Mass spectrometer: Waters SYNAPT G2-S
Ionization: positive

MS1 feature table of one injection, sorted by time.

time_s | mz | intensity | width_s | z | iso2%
190 | 428.163 | 5.7e2 | 32 | - | -
190 | 443.122 | 3.6e2 | 24 | - | -
195 | 472.219 | 7.8e2 | 53 | - | -
195 | 231.137 | 4.8e2 | 24 | - | -
195 | 207.111 | 4.6e2 | 24 | - | -
199 | 279.157 | 4.8e2 | 82 | - | -
203 | 233.152 | 1.0e3 | 24 | - | -
203 | 337.160 | 7.9e2 | 32 | - | -
203 | 353.122 | 6.3e2 | 32 | - | -
203 | 231.061 | 5.0e2 | 20 | - | -
203 | 251.162 | 3.7e2 | 48 | - | -
207 | 142.966 | 8.9e2 | 81 | - | -
207 | 125.096 | 8.1e2 | 70 | - | -
210 | 447.196 | 8.5e2 | 28 | - | -
210 | 279.120 | 6.2e2 | 45 | - | -
210 | 309.165 | 5.8e2 | 53 | - | -
210 | 130.966 | 5.4e2 | 77 | - | -
215 | 349.088 | 8.2e2 | 37 | - | -
215 | 429.167 | 6.7e2 | 40 | - | -
215 | 210.112 | 6.5e2 | 57 | - | -
215 | 349.034 | 4.7e2 | 60 | - | -
219 | 173.983 | 9.6e2 | 65 | - | -
219 | 100.957 | 8.1e2 | 89 | - | -
219 | 230.144 | 7.0e2 | 114 | - | -
219 | 218.928 | 5.1e2 | 65 | - | -
219 | 130.977 | 5.0e2 | 74 | - | -
219 | 237.221 | 4.7e2 | 65 | - | -
219 | 131.962 | 4.3e2 | 69 | - | -
224 | 211.130 | 8.1e2 | 57 | - | -
224 | 465.171 | 7.5e2 | 13 | - | -
227 | 199.180 | 1.0e3 | 24 | - | -
227 | 455.187 | 9.4e2 | 97 | - | -
227 | 271.151 | 9.2e2 | 37 | - | -
227 | 421.110 | 7.5e2 | 50 | - | -
227 | 109.065 | 5.1e2 | 49 | - | -
232 | 185.114 | 8.1e2 | 42 | - | -
232 | 245.894 | 5.1e2 | 33 | - | -
232 | 209.191 | 3.2e2 | 28 | - | -
232 | 282.220 | 3.1e2 | 44 | - | -
235 | 245.079 | 9.8e2 | 24 | - | -
235 | 125.986 | 7.0e2 | 77 | - | -
235 | 465.135 | 5.5e2 | 33 | - | -
235 | 124.956 | 3.4e2 | 62 | - | -
235 | 111.968 | 2.8e2 | 33 | - | -
239 | 247.094 | 8.3e2 | 20 | - | -
239 | 469.199 | 8.1e2 | 28 | - | -
239 | 131.950 | 8.1e2 | 65 | - | -
239 | 112.955 | 7.0e2 | 85 | - | -
239 | 114.971 | 5.6e2 | 74 | - | -
239 | 177.967 | 5.2e2 | 65 | - | -
239 | 181.933 | 5.1e2 | 65 | - | -
239 | 245.116 | 4.1e2 | 65 | - | -
244 | 141.983 | 8.8e2 | 25 | - | -
244 | 192.949 | 7.4e2 | 20 | - | -
244 | 117.935 | 6.7e2 | 102 | - | -
244 | 151.922 | 6.3e2 | 70 | - | -
244 | 299.162 | 6.2e2 | 57 | - | -
244 | 217.105 | 4.9e2 | 28 | - | -
244 | 222.959 | 3.4e2 | 42 | - | -
247 | 467.150 | 9.8e2 | 17 | - | -
247 | 331.114 | 7.1e2 | 13 | - | -
247 | 301.075 | 6.8e2 | 25 | - | -
247 | 237.934 | 5.6e2 | 45 | - | -
247 | 523.251 | 2.8e2 | 20 | - | -
252 | 158.961 | 8.3e2 | 85 | - | -
255 | 161.097 | 9.3e2 | 49 | - | -
255 | 173.095 | 8.5e2 | 29 | - | -
264 | 409.055 | 1.0e3 | 32 | - | -
264 | 207.059 | 8.7e2 | 28 | - | -
264 | 173.057 | 7.0e2 | 20 | - | -
264 | 299.094 | 4.8e2 | 28 | - | -
264 | 237.169 | 3.8e2 | 35 | - | -
264 | 182.019 | 3.6e2 | 28 | - | -
267 | 245.024 | 9.9e2 | 35 | - | -
267 | 125.959 | 8.7e2 | 35 | - | -
267 | 141.038 | 6.9e2 | 45 | - | -
267 | 218.879 | 6.1e2 | 32 | - | -
267 | 135.051 | 4.9e2 | 32 | - | -
267 | 136.902 | 4.3e2 | 32 | - | -
267 | 117.044 | 3.9e2 | 28 | - | -
272 | 312.015 | 1.0e3 | 35 | - | -
272 | 413.174 | 9.2e2 | 35 | - | -
272 | 175.073 | 8.4e2 | 20 | - | -
272 | 148.080 | 7.8e2 | 44 | - | -
272 | 201.912 | 7.5e2 | 32 | - | -
272 | 209.107 | 7.4e2 | 28 | - | -
272 | 249.057 | 7.1e2 | 28 | - | -
272 | 161.062 | 7.0e2 | 28 | - | -
272 | 207.054 | 6.8e2 | 32 | - | -
272 | 131.057 | 6.7e2 | 28 | - | -
272 | 137.065 | 5.4e2 | 25 | - | -
272 | 217.075 | 5.3e2 | 40 | - | -
272 | 226.103 | 5.1e2 | 32 | - | -
272 | 230.092 | 4.9e2 | 32 | - | -
272 | 291.092 | 2.9e2 | 28 | - | -
276 | 221.068 | 1.1e3 | 28 | - | -
276 | 217.058 | 5.1e2 | 28 | - | -
276 | 167.879 | 4.8e2 | 32 | - | -
276 | 236.887 | 4.6e2 | 32 | - | -
276 | 423.031 | 4.3e2 | 28 | - | -
280 | 251.075 | 9.7e2 | 20 | - | -
280 | 147.049 | 9.3e2 | 17 | - | -
280 | 100.935 | 9.2e2 | 35 | - | -
280 | 192.907 | 6.7e2 | 32 | - | -
280 | 130.938 | 6.7e2 | 35 | - | -
280 | 413.179 | 5.6e2 | 37 | - | -
280 | 111.944 | 4.2e2 | 28 | - | -
280 | 101.918 | 3.6e2 | 28 | - | -
284 | 112.932 | 8.8e2 | 35 | - | -
284 | 114.947 | 8.1e2 | 32 | - | -
284 | 281.110 | 7.0e2 | 28 | - | -
284 | 207.066 | 4.4e2 | 25 | - | -
284 | 120.055 | 4.1e2 | 32 | - | -
284 | 451.097 | 3.8e2 | 35 | - | -
289 | 223.120 | 9.2e2 | 32 | - | -
289 | 173.945 | 8.9e2 | 32 | - | -
289 | 141.953 | 8.4e2 | 32 | - | -
289 | 131.922 | 7.1e2 | 35 | - | -
289 | 208.898 | 6.4e2 | 32 | - | -
289 | 411.103 | 5.7e2 | 32 | - | -
289 | 453.069 | 4.5e2 | 25 | - | -
289 | 471.078 | 4.5e2 | 32 | - | -
289 | 235.117 | 4.3e2 | 35 | - | -
289 | 458.104 | 4.1e2 | 35 | - | -
289 | 125.044 | 3.0e2 | 36 | - | -
292 | 171.112 | 9.5e2 | 35 | - | -
292 | 151.890 | 6.8e2 | 15 | - | -
292 | 181.033 | 6.5e2 | 35 | - | -
292 | 117.909 | 6.4e2 | 32 | - | -
292 | 124.929 | 4.0e2 | 32 | - | -
292 | 383.048 | 3.8e2 | 32 | - | -
304 | 431.127 | 8.9e2 | 20 | - | -
312 | 344.116 | 1.1e3 | 20 | - | -
312 | 187.110 | 2.3e2 | 40 | - | -
317 | 223.100 | 3.7e2 | 28 | - | -
320 | 149.023 | 4.7e2 | 20 | - | -
320 | 314.054 | 4.3e2 | 28 | - | -
320 | 177.967 | 4.3e2 | 28 | - | -
320 | 124.956 | 4.1e2 | 35 | - | -
320 | 313.078 | 3.8e2 | 28 | - | -
320 | 267.055 | 3.8e2 | 20 | - | -
320 | 181.105 | 3.0e2 | 25 | - | -
320 | 414.269 | 1.9e2 | 23 | - | -
324 | 208.943 | 7.4e2 | 28 | - | -
324 | 116.951 | 7.3e2 | 57 | - | -
324 | 130.966 | 7.0e2 | 40 | - | -
324 | 117.934 | 6.6e2 | 35 | - | -
324 | 249.108 | 6.4e2 | 23 | - | -
324 | 101.940 | 4.7e2 | 32 | - | -
329 | 195.101 | 9.0e2 | 32 | - | -
329 | 114.971 | 7.8e2 | 32 | - | -
329 | 141.983 | 7.4e2 | 35 | - | -
329 | 253.140 | 7.2e2 | 28 | - | -
329 | 237.934 | 6.8e2 | 28 | - | -
329 | 207.110 | 5.4e2 | 28 | - | -
329 | 316.211 | 4.6e2 | 15 | - | -
329 | 245.893 | 4.4e2 | 23 | - | -
329 | 209.928 | 4.3e2 | 36 | - | -
329 | 307.151 | 4.1e2 | 32 | - | -
329 | 226.965 | 4.0e2 | 20 | - | -
329 | 116.974 | 4.0e2 | 28 | - | -
329 | 187.126 | 3.4e2 | 32 | - | -
329 | 136.931 | 3.0e2 | 23 | - | -
329 | 237.221 | 2.9e2 | 35 | - | -
332 | 268.909 | 9.1e2 | 28 | - | -
332 | 142.966 | 8.9e2 | 35 | - | -
332 | 158.961 | 7.7e2 | 28 | - | -
332 | 141.958 | 7.0e2 | 28 | - | -
332 | 112.956 | 6.5e2 | 40 | - | -
332 | 173.132 | 6.4e2 | 32 | - | -
332 | 218.927 | 6.4e2 | 35 | - | -
332 | 312.083 | 6.2e2 | 35 | - | -
332 | 151.922 | 6.1e2 | 35 | - | -
332 | 168.101 | 5.1e2 | 23 | - | -
332 | 137.096 | 4.8e2 | 21 | - | -
332 | 222.958 | 3.1e2 | 23 | - | -
337 | 373.146 | 9.5e2 | 21 | - | -
337 | 191.940 | 9.1e2 | 35 | - | -
337 | 293.135 | 8.6e2 | 24 | - | -
337 | 277.141 | 7.4e2 | 28 | - | -
337 | 166.085 | 6.9e2 | 35 | - | -
337 | 299.160 | 6.0e2 | 28 | - | -
337 | 236.939 | 5.0e2 | 28 | - | -
337 | 185.130 | 3.5e2 | 23 | - | -
337 | 135.992 | 2.6e2 | 28 | - | -
340 | 121.101 | 1.1e3 | 20 | - | -
340 | 100.957 | 8.4e2 | 35 | - | -
340 | 211.131 | 7.5e2 | 24 | - | -
340 | 131.950 | 5.8e2 | 43 | - | -
340 | 209.153 | 5.6e2 | 32 | - | -
340 | 156.076 | 4.9e2 | 32 | - | -
340 | 194.117 | 4.7e2 | 35 | - | -
340 | 177.127 | 4.1e2 | 24 | - | -
345 | 792.697 | 8.7e2 | 28 | - | -
345 | 429.162 | 6.9e2 | 12 | - | -
345 | 453.169 | 6.9e2 | 20 | - | -
345 | 219.138 | 6.8e2 | 15 | - | -
345 | 119.085 | 5.6e2 | 32 | - | -
345 | 161.132 | 5.3e2 | 20 | - | -
345 | 295.163 | 5.2e2 | 24 | - | -
